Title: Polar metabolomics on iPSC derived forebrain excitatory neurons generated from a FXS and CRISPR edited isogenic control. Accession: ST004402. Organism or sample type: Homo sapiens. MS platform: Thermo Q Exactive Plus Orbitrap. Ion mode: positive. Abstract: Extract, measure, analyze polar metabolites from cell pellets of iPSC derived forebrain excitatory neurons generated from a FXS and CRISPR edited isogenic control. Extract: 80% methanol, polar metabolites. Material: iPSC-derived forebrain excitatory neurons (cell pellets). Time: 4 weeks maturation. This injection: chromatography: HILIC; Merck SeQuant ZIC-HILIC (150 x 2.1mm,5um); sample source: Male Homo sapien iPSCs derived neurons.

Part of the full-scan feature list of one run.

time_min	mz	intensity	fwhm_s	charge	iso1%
1.55	175.123	3.0e4	16	-	-
1.58	207.124	4.3e4	74	-	-
1.58	252.025	4.0e4	95	-	-
1.58	141.085	3.0e4	12	-	-
1.58	181.133	2.9e4	36	-	-
1.58	180.150	2.7e4	13	-	-
1.60	151.098	2.7e5	113	-	-
1.60	118.093	4.0e4	13	-	-
1.60	185.092	3.7e4	17	-	-
1.60	164.118	3.7e4	13	-	-
1.60	170.129	3.6e4	17	-	-
1.60	149.060	3.3e4	13	-	-
1.63	194.104	5.2e4	73	-	-
1.63	208.023	4.6e4	15	-	-
1.63	178.114	4.6e4	41	-	-
1.63	177.033	3.7e4	28	-	-
1.63	192.102	3.6e4	15	-	-
1.63	240.170	3.4e4	22	-	-
1.65	296.051	3.7e4	20	-	-
1.65	114.075	3.5e4	17	-	-
1.65	221.074	3.3e4	32	-	-
1.65	438.378	2.5e4	15	-	-
1.68	206.154	2.1e5	52	-	-
1.68	388.342	4.1e4	52	-	-
1.68	214.984	3.0e4	13	-	-
1.70	118.083	8.7e4	49	-	-
1.70	82.066	5.8e4	57	-	-
1.70	118.083	5.7e4	10	-	-
1.70	268.104	3.9e4	9	-	-
1.70	162.066	3.8e4	9	-	-
1.70	160.087	3.5e4	22	-	-
1.70	232.169	3.1e4	12	-	-
1.70	272.185	2.9e4	16	-	-
1.70	157.046	2.9e4	15	-	-
1.72	156.981	6.1e4	89	-	-
1.72	150.027	2.5e4	12	-	-
1.75	175.090	2.9e4	12	-	-
1.77	163.133	4.1e4	22	-	-
1.77	209.103	3.6e4	54	-	-
1.77	170.081	3.4e4	15	-	-
